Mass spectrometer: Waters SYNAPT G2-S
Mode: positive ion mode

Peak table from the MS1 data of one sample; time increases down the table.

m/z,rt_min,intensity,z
391.283,9.04,5.1e2,-
840.584,9.04,4.4e2,-
642.483,9.04,3.9e2,-
638.400,9.04,3.6e2,-
608.385,9.04,2.8e2,-
171.138,9.06,1.2e3,-
443.335,9.06,8.5e2,-
747.555,9.06,5.0e2,-
764.558,9.06,4.6e2,-
598.455,9.06,4.4e2,-
508.385,9.06,3.3e2,-
397.293,9.06,3.2e2,-
283.176,9.06,3.1e2,-
627.434,9.06,3.0e2,-
485.303,9.06,3.0e2,-
399.308,9.07,1.0e3,-
415.282,9.07,7.6e2,-
437.288,9.07,6.8e2,-
459.283,9.07,3.8e2,-
714.592,9.07,3.5e2,-
371.103,9.07,3.1e2,-
551.504,9.07,3.0e2,-
745.593,9.07,2.9e2,-
495.353,9.09,1.1e3,-
480.332,9.09,8.3e2,-
575.254,9.09,7.0e2,-
823.324,9.09,3.9e2,-
822.659,9.09,3.8e2,-
577.448,9.09,3.7e2,-
774.540,9.09,3.3e2,-
578.656,9.09,2.8e2,-
429.261,9.11,9.2e2,-
282.279,9.11,8.6e2,-
510.401,9.11,4.2e2,-
668.620,9.11,3.6e2,-
351.143,9.11,3.5e2,-
771.609,9.11,3.2e2,-
693.531,9.11,2.8e2,-
297.243,9.11,2.5e2,-
445.265,9.13,1.1e3,-
575.244,9.13,9.0e2,-
823.314,9.13,7.6e2,-
794.635,9.13,7.5e2,-
284.296,9.13,5.5e2,-
688.519,9.13,4.0e2,-
442.301,9.13,3.6e2,-
473.265,9.13,3.1e2,-
665.386,9.13,3.0e2,-
866.683,9.13,2.8e2,-
751.621,9.13,2.8e2,-
628.500,9.14,1.2e3,-
592.221,9.14,6.0e2,-
841.593,9.14,5.9e2,-
881.767,9.14,5.5e2,-
535.252,9.14,5.3e2,-
690.534,9.14,3.4e2,-
402.241,9.14,3.1e2,-
882.694,9.14,3.1e2,-
268.264,9.14,2.2e2,-
451.304,9.17,7.9e2,-
955.743,9.17,6.3e2,-
583.406,9.17,5.3e2,-
607.457,9.17,4.9e2,-
457.291,9.17,4.9e2,-
870.649,9.17,4.7e2,-
817.593,9.17,4.3e2,-
218.156,9.17,4.1e2,-
517.430,9.17,3.9e2,-
494.352,9.17,3.6e2,-
931.756,9.17,3.4e2,-
821.621,9.17,3.2e2,-
187.145,9.17,3.0e2,-
149.023,9.17,2.9e2,-
451.325,9.17,2.8e2,-
704.543,9.17,2.7e2,-
507.318,9.17,2.5e2,-
591.218,9.19,8.1e2,-
463.304,9.19,7.7e2,-
469.350,9.19,6.2e2,-
826.623,9.19,5.7e2,-
760.572,9.19,5.0e2,-
199.181,9.19,4.3e2,-
1008.793,9.19,4.2e2,-
952.729,9.19,4.1e2,-
554.427,9.19,3.9e2,-
368.426,9.19,3.2e2,-
618.424,9.19,2.7e2,-
540.384,9.19,2.6e2,-
733.545,9.19,2.4e2,-
731.525,9.19,2.3e2,-
350.255,9.21,1.2e3,-
371.102,9.21,1.1e3,-
908.706,9.21,9.2e2,1
489.288,9.21,8.0e2,-
355.071,9.21,7.9e2,-
831.548,9.21,6.7e2,1
594.371,9.21,5.9e2,-
575.104,9.21,5.3e2,-
455.339,9.21,5.1e2,-
876.625,9.21,4.9e2,-
383.363,9.21,4.6e2,-
755.493,9.21,3.9e2,-
171.120,9.21,3.4e2,-
496.356,9.21,3.2e2,-
790.601,9.21,2.7e2,-
832.601,9.22,1.1e3,-
357.212,9.22,8.5e2,-
337.105,9.22,4.1e2,-
592.130,9.22,3.6e2,-
148.088,9.22,3.0e2,-
605.387,9.22,2.7e2,-
536.253,9.22,2.7e2,-
441.322,9.24,1.1e3,-
640.483,9.24,6.2e2,-
516.422,9.24,5.8e2,-
351.256,9.24,5.0e2,-
738.582,9.24,4.5e2,-
720.530,9.24,3.8e2,-
230.141,9.24,3.5e2,-
746.587,9.24,3.1e2,-
709.416,9.24,3.0e2,-
189.113,9.24,2.9e2,-
756.634,9.24,2.2e2,-
721.450,9.26,9.7e2,-
946.667,9.26,8.6e2,-
545.346,9.26,7.7e2,-
484.255,9.26,5.9e2,-
488.395,9.26,4.7e2,-
551.347,9.26,4.3e2,-
215.126,9.26,3.9e2,-
782.574,9.26,3.8e2,-
646.464,9.26,3.3e2,-
732.545,9.26,3.3e2,-
772.616,9.26,2.9e2,-
589.370,9.27,1.0e3,-
913.749,9.27,9.9e2,-
617.424,9.27,9.3e2,-
507.390,9.27,9.0e2,-
677.425,9.27,6.2e2,1
639.465,9.27,5.7e2,-
753.541,9.27,4.1e2,-
667.606,9.27,3.7e2,-
104.071,9.27,3.1e2,-
791.492,9.29,1.1e3,1
633.398,9.29,1.1e3,-
638.392,9.29,8.8e2,1
325.214,9.29,8.7e2,-
522.384,9.29,8.1e2,-
820.615,9.29,7.5e2,-
835.517,9.29,6.7e2,-
601.430,9.29,6.0e2,-
841.586,9.29,5.1e2,-
468.392,9.29,4.9e2,-
425.410,9.29,4.4e2,-
885.609,9.29,3.1e2,-
335.168,9.31,7.4e2,-
754.536,9.31,6.9e2,-
839.289,9.31,6.8e2,-
561.371,9.31,5.7e2,-
622.473,9.31,5.5e2,-
775.518,9.31,4.9e2,-
664.514,9.31,4.5e2,-
524.421,9.31,4.4e2,-
291.142,9.31,3.7e2,-
163.098,9.31,3.7e2,-
731.491,9.33,9.6e2,-
457.350,9.33,9.4e2,-
236.168,9.33,7.6e2,-
750.608,9.33,7.5e2,-
533.312,9.33,7.1e2,-
782.601,9.33,6.5e2,-
177.113,9.33,6.2e2,-
663.456,9.33,6.2e2,-
527.335,9.33,5.1e2,-
747.567,9.33,3.5e2,-
446.268,9.33,3.0e2,-
621.362,9.34,7.3e2,-
930.732,9.34,6.9e2,-
379.195,9.34,5.4e2,-
636.487,9.34,4.7e2,2
774.543,9.34,3.2e2,-
388.396,9.36,9.0e2,-
886.720,9.36,8.4e2,-
565.315,9.36,5.9e2,-
717.562,9.36,5.3e2,-
820.563,9.36,4.8e2,-
171.121,9.36,4.5e2,-
645.450,9.36,3.6e2,-
794.645,9.36,3.3e2,-
820.659,9.38,9.7e2,-
550.343,9.38,7.8e2,-
703.544,9.38,7.4e2,-
688.469,9.38,7.1e2,-
705.506,9.38,6.9e2,-
217.105,9.38,4.6e2,-
732.586,9.38,4.4e2,-
354.286,9.38,4.2e2,-
627.429,9.38,4.2e2,-
751.615,9.38,3.8e2,-
822.653,9.38,3.8e2,-
840.292,9.38,3.5e2,-
146.981,9.38,2.9e2,-
414.270,9.38,2.4e2,-
929.721,9.39,1.1e3,-
753.531,9.39,9.0e2,-
469.352,9.39,6.6e2,-
957.764,9.39,4.8e2,-
703.491,9.39,4.5e2,-
628.505,9.39,4.4e2,-
572.417,9.39,4.2e2,-
441.326,9.39,3.9e2,-
778.574,9.39,3.7e2,-
943.700,9.39,3.5e2,-
495.311,9.39,3.3e2,-
664.460,9.39,2.8e2,-
785.579,9.39,2.0e2,-
717.509,9.41,4.4e2,-
747.547,9.41,4.3e2,-
483.220,9.41,4.1e2,-
759.558,9.41,3.9e2,-
732.545,9.41,3.4e2,-
181.116,9.41,2.6e2,-
395.207,9.44,1.1e3,-
818.360,9.44,7.9e2,-
506.318,9.44,7.8e2,-
660.468,9.44,7.7e2,-
840.585,9.44,7.0e2,-
684.582,9.44,6.7e2,-
311.295,9.44,6.1e2,-
570.459,9.44,5.4e2,1
881.772,9.44,5.3e2,1
747.551,9.44,4.8e2,-
313.274,9.44,4.7e2,-
733.549,9.44,4.6e2,-
755.502,9.44,4.4e2,-
781.575,9.44,4.3e2,-
762.569,9.44,4.2e2,-
759.568,9.44,4.1e2,-
149.024,9.44,4.1e2,-
719.514,9.44,3.7e2,-
746.544,9.44,3.6e2,-
552.638,9.44,3.5e2,-
797.627,9.44,2.8e2,-
148.088,9.44,2.8e2,-
699.594,9.44,2.7e2,-
393.298,9.44,2.7e2,-
626.485,9.46,9.3e2,-
815.570,9.46,8.6e2,-
171.150,9.46,7.7e2,-
745.594,9.46,5.3e2,1
761.568,9.46,4.9e2,-
817.591,9.46,4.8e2,-
754.531,9.46,4.3e2,-
784.583,9.46,3.9e2,-
418.264,9.46,3.8e2,-
677.512,9.46,3.6e2,-
887.723,9.46,3.5e2,-
187.127,9.46,3.2e2,-
773.626,9.46,3.1e2,-
744.555,9.46,3.0e2,-
602.440,9.46,2.5e2,-
947.730,9.46,2.4e2,-
550.347,9.47,7.0e2,-
689.532,9.47,6.6e2,1
797.555,9.47,6.4e2,-
610.574,9.47,6.3e2,1
665.497,9.47,6.3e2,-
483.369,9.47,4.7e2,-
914.751,9.49,6.0e2,-
812.579,9.49,5.6e2,-
768.549,9.49,5.4e2,-
826.634,9.49,4.1e2,-
706.507,9.49,3.5e2,-
646.453,9.49,3.0e2,-
649.480,9.49,2.8e2,-
465.319,9.51,1.1e3,1
425.325,9.51,6.6e2,-
363.311,9.51,4.1e2,-
305.304,9.51,3.0e2,-
856.573,9.51,2.4e2,-
481.293,9.53,1.1e3,-
929.721,9.53,1.1e3,-
610.582,9.53,6.8e2,1
677.478,9.53,4.5e2,-
531.366,9.53,4.0e2,-
680.493,9.53,3.8e2,-
737.561,9.53,3.3e2,-
670.560,9.53,3.3e2,-
772.574,9.53,3.1e2,-
667.607,9.53,3.0e2,-
661.499,9.53,2.5e2,-
411.395,9.54,6.8e2,-
789.596,9.54,5.2e2,-
720.521,9.54,4.5e2,-
870.652,9.54,4.3e2,-
678.478,9.54,3.9e2,-
839.139,9.54,3.6e2,-
301.076,9.54,3.4e2,-
179.064,9.54,3.2e2,-
816.572,9.54,3.1e2,-
458.275,9.54,2.9e2,-
386.399,9.56,4.8e2,-
643.433,9.56,3.6e2,-
527.248,9.56,3.6e2,-
637.471,9.56,2.4e2,-
584.413,9.56,2.2e2,-
490.385,9.58,8.6e2,-
750.613,9.58,3.8e2,-
774.537,9.58,3.1e2,-
540.383,9.58,2.4e2,-
773.618,9.58,2.3e2,-
458.475,9.59,9.6e2,-
481.871,9.59,8.4e2,2
962.736,9.59,8.3e2,1
489.288,9.59,7.1e2,-
540.448,9.59,3.9e2,-
149.024,9.59,3.8e2,-
731.523,9.59,3.6e2,-
712.515,9.59,3.0e2,-
932.760,9.59,3.0e2,-
639.424,9.59,2.4e2,-
743.528,9.59,2.3e2,-
667.480,9.61,1.1e3,-
383.315,9.61,9.8e2,-
599.420,9.61,4.0e2,-
838.635,9.61,3.8e2,-
592.129,9.61,2.8e2,-
705.546,9.61,2.2e2,-
786.587,9.61,2.2e2,-
550.437,9.61,2.1e2,-
666.604,9.63,6.8e2,-
776.550,9.63,5.4e2,-
771.557,9.63,4.9e2,-
479.337,9.63,4.9e2,-
273.167,9.63,3.5e2,-
782.569,9.63,3.1e2,-
662.502,9.63,2.0e2,-
525.320,9.63,2.0e2,-
790.599,9.65,4.1e2,1
693.532,9.65,3.9e2,-
832.242,9.65,3.9e2,-
239.150,9.65,3.7e2,-
704.549,9.65,2.9e2,-
664.453,9.65,2.8e2,-
661.440,9.65,2.4e2,-
931.759,9.66,4.7e2,-
469.354,9.66,4.3e2,-
974.738,9.66,4.3e2,-
783.604,9.66,3.9e2,-
1002.821,9.66,3.2e2,-
721.523,9.66,3.0e2,-
684.571,9.66,2.4e2,-
614.449,9.66,2.4e2,-
230.142,9.66,1.9e2,-
392.314,9.68,1.1e3,-
533.313,9.68,8.7e2,1
593.418,9.68,6.7e2,-
675.517,9.68,3.7e2,-
679.441,9.68,3.2e2,-
423.325,9.71,1.0e3,-
732.513,9.71,9.9e2,-
383.331,9.71,9.4e2,-
399.325,9.71,6.7e2,-
732.601,9.71,5.4e2,-
908.804,9.71,4.6e2,-
567.386,9.71,4.3e2,-
677.470,9.71,3.9e2,-
351.101,9.71,3.7e2,-
778.578,9.71,3.4e2,-
732.575,9.71,3.0e2,-
551.503,9.71,2.4e2,-
583.398,9.71,2.3e2,-
513.387,9.73,1.1e3,-
816.595,9.73,8.2e2,1
819.618,9.73,6.2e2,-
550.417,9.73,6.1e2,-
838.651,9.73,4.2e2,-
745.595,9.73,4.1e2,-
701.527,9.73,3.9e2,-
511.326,9.73,3.0e2,-
999.768,9.73,2.8e2,-
753.537,9.73,2.8e2,-
909.711,9.73,2.7e2,-
446.268,9.73,2.5e2,-
121.040,9.73,2.5e2,-
692.614,9.73,2.4e2,-
474.311,9.73,2.4e2,-
723.627,9.73,2.2e2,-
491.375,9.74,7.7e2,-
772.577,9.74,7.5e2,-
483.366,9.74,5.0e2,-
694.545,9.74,4.3e2,-
579.330,9.74,4.2e2,-
784.585,9.74,3.9e2,-
641.499,9.74,3.5e2,-
700.515,9.74,2.8e2,-
507.318,9.74,2.8e2,-
715.545,9.74,2.5e2,-
818.364,9.74,2.1e2,-
493.350,9.76,1.2e3,-
